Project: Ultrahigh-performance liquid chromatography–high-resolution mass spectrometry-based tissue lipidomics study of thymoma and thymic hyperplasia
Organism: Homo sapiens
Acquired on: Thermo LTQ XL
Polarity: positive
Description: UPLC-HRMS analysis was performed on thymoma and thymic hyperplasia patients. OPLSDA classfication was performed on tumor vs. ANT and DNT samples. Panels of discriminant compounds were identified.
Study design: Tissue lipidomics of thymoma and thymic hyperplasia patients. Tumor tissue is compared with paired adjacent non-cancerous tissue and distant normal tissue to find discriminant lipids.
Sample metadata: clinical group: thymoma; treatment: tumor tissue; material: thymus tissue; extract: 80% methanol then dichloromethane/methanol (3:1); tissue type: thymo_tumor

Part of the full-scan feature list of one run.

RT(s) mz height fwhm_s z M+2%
767 714.602 6.4e4 16 1 9
767 686.570 5.4e4 13 1 7
767 614.557 3.0e4 19 1 10
767 663.649 2.5e4 25 1 -
767 598.574 1.5e4 20 - -
767 532.524 8.9e3 7 - -
768 637.657 8.1e3 23 1 -
769 594.583 3.8e4 19 - -
770 665.665 1.3e4 35 1 -
771 746.593 1.4e4 11 - -
772 240.268 5.7e4 20 - -
772 196.799 8.1e3 9 - -
773 788.668 7.9e3 20 - -
774 521.539 3.5e4 15 1 -
774 110.059 1.1e4 73 - -
776 825.681 1.7e4 21 1 13
777 111.091 6.3e4 76 - -
777 824.650 2.3e4 21 - -
777 690.601 1.3e4 19 1 -
777 662.569 1.1e4 20 - -
778 787.666 1.4e4 21 - -
778 808.663 1.2e4 22 - -
779 141.113 8.6e3 56 - -
780 812.613 1.9e4 18 1 -
780 825.653 1.3e4 21 - -
782 772.584 9.4e4 38 - -
783 761.651 2.2e4 23 1 -
786 266.284 1.3e4 27 - -
787 114.091 1.1e4 125 - -
789 123.055 3.6e4 144 - -
790 121.122 1.0e5 10 - -
790 117.138 2.3e4 83 - -
791 177.033 1.0e5 34 - -
791 607.612 8.9e4 54 1 -
792 844.604 5.9e4 28 1 12
793 115.122 7.4e4 41 - -
793 184.180 1.7e4 69 - -
793 798.598 1.0e4 24 - -
793 815.687 9.0e3 22 - -
795 145.169 6.3e4 80 - -
795 116.143 3.7e4 129 - -
797 813.683 1.0e5 20 1 -
797 104.106 2.1e4 87 - -
797 100.111 2.1e4 65 - -
798 780.588 4.8e4 19 - -
799 831.693 4.6e4 23 1 -
799 265.008 8.0e3 81 - -
800 502.497 3.7e4 59 1 -
801 802.630 6.7e4 31 - -
801 781.591 2.0e4 20 - -
802 182.165 8.1e3 66 - -
803 818.589 7.8e4 54 - -
803 118.086 7.6e4 9 - -
803 786.250 2.1e4 19 1 51
804 125.107 2.0e4 91 - -
804 267.982 1.0e4 132 - -
807 174.160 8.1e4 130 - -
807 115.122 7.3e4 54 - -
807 111.091 6.6e4 12 - -
807 104.070 1.6e4 133 - -
807 766.652 1.1e4 35 - -
809 803.633 2.7e4 31 1 -
810 177.033 1.0e5 7 - -
810 157.133 1.2e4 58 - -
810 762.215 9.0e3 21 - -
812 250.956 4.1e4 125 - -
812 186.043 9.3e3 28 - -
814 633.627 1.5e4 40 - -
814 143.154 1.2e4 58 - -
815 130.158 1.7e4 68 - -
816 825.681 1.8e4 27 1 -
816 866.660 1.3e4 24 - -
818 118.086 7.4e4 23 - -
818 111.091 6.1e4 41 - -
818 274.274 3.3e4 125 - -
820 324.216 2.5e4 88 - -
821 195.122 1.0e4 131 - -
824 614.570 5.8e4 14 1 -
826 830.680 1.2e4 18 - -
827 850.666 3.7e4 18 1 15
827 586.539 3.3e4 15 - -
827 528.512 1.0e4 71 - -
829 330.336 2.5e4 122 1 -
829 829.676 2.0e4 19 - -
829 460.267 8.1e3 122 - -
830 819.591 3.0e4 58 - -
831 667.524 2.0e4 12 1 -
831 689.588 1.6e4 13 - -
831 756.611 1.1e4 12 1 -
831 587.542 8.1e3 19 - -
833 782.605 8.4e4 12 - -
833 793.671 1.3e4 36 1 -
834 762.599 2.8e4 13 1 13
834 716.616 2.4e4 12 1 -
836 688.586 4.0e4 10 - -
836 662.597 7.7e3 13 1 -
837 824.651 4.7e4 13 1 -
837 783.607 3.4e4 13 1 -
837 792.669 2.3e4 35 - -
837 430.407 1.7e4 48 - -
837 738.621 1.4e4 28 1 -
839 764.637 1.8e4 21 1 -
840 876.683 1.0e5 10 1 11
840 801.654 1.3e4 25 - -
840 302.305 1.1e4 121 1 -
841 384.346 4.1e4 34 - -
841 818.684 2.7e4 16 1 16
841 803.660 9.3e3 14 1 -
842 530.346 1.9e4 89 - -
843 790.652 1.3e4 19 1 -
843 775.762 1.2e4 13 1 -
844 358.367 3.2e4 36 - -
844 552.569 1.9e4 8 1 -
844 948.783 1.5e4 18 1 -
844 850.710 1.2e4 15 1 -
844 1151.810 1.1e4 8 1 -
844 950.799 9.0e3 13 1 -
844 196.808 9.0e3 30 - -
844 922.768 8.5e3 16 - -
844 221.060 7.7e3 25 - -
845 530.528 4.1e4 32 1 -
845 1134.785 2.8e4 9 1 25
845 760.583 1.7e4 16 1 -
845 651.649 8.1e3 14 1 -
846 436.341 1.0e5 66 - -
846 827.668 1.1e4 17 - -
846 606.591 8.3e3 13 1 -
847 780.587 1.8e4 9 - -
847 798.598 1.4e4 11 1 -
847 876.725 1.1e4 12 1 -
847 946.767 1.1e4 15 - -
847 828.688 9.6e3 9 - -
847 976.816 9.2e3 13 1 45
848 708.510 3.8e4 20 1 -
848 623.643 1.6e4 7 1 -
848 656.580 1.4e4 14 1 -
848 572.486 1.1e4 21 1 -
848 974.799 1.1e4 11 1 -
848 810.600 9.1e3 10 1 -
849 578.585 4.4e4 7 1 -
849 516.424 1.7e4 16 1 -
849 437.344 1.6e4 25 - -
849 544.455 1.5e4 24 1 -
849 810.679 8.1e3 6 - -
850 848.695 1.7e4 8 1 -
850 664.585 1.6e4 8 1 -
850 692.617 1.5e4 6 1 -
850 820.662 8.1e3 7 1 -
851 518.528 9.3e3 14 1 -
851 782.650 7.7e3 16 1 -
852 595.612 2.5e4 7 1 -
852 716.638 2.1e4 6 1 -
852 506.527 1.1e4 6 - -
852 569.596 8.7e3 6 - -
853 852.680 2.8e4 11 1 17
854 688.606 1.3e4 11 1 -
854 664.633 8.0e3 22 1 -
855 826.160 4.1e4 8 2 -
855 813.567 2.8e4 10 1 -
855 815.723 1.9e4 9 - -
855 814.775 1.6e4 8 1 -
855 814.047 8.4e3 5 2 -
855 813.314 8.3e3 9 - -
855 814.963 7.7e3 6 1 -
856 813.427 1.5e4 8 2 -
856 814.850 1.2e4 7 1 -
856 814.542 1.1e4 7 3 -
856 812.690 9.5e3 9 2 -
856 813.952 8.8e3 7 - -
856 813.278 8.4e3 8 - -
857 203.549 1.6e4 8 - -
857 814.812 1.5e4 9 1 -
857 813.913 1.4e4 8 1 60
857 813.444 1.3e4 9 3 -
857 813.401 1.2e4 9 2 -
857 813.375 1.1e4 5 2 -
857 814.833 1.1e4 8 1 -
857 813.350 1.1e4 6 2 -
857 814.842 1.1e4 9 1 -
857 813.252 1.0e4 9 1 -
857 814.912 1.0e4 8 - -
857 813.383 9.8e3 11 2 -
857 814.939 9.6e3 7 - -
857 814.025 9.1e3 9 2 -
857 814.007 8.9e3 6 2 -
857 814.017 7.9e3 9 2 -
858 883.645 7.9e4 11 1 12
858 835.662 7.6e4 11 1 15
858 814.727 6.8e4 6 1 9
858 814.720 6.8e4 9 1 9
858 814.648 5.2e4 12 1 -
858 814.738 2.8e4 11 1 21
858 814.609 2.7e4 10 1 -
858 732.589 1.4e4 9 1 -
858 813.454 1.3e4 8 3 -
858 851.636 1.1e4 9 - -
858 852.640 1.0e4 7 - -
858 813.980 9.7e3 8 1 -
858 827.161 8.2e3 9 - -
858 816.388 8.1e3 9 3 -
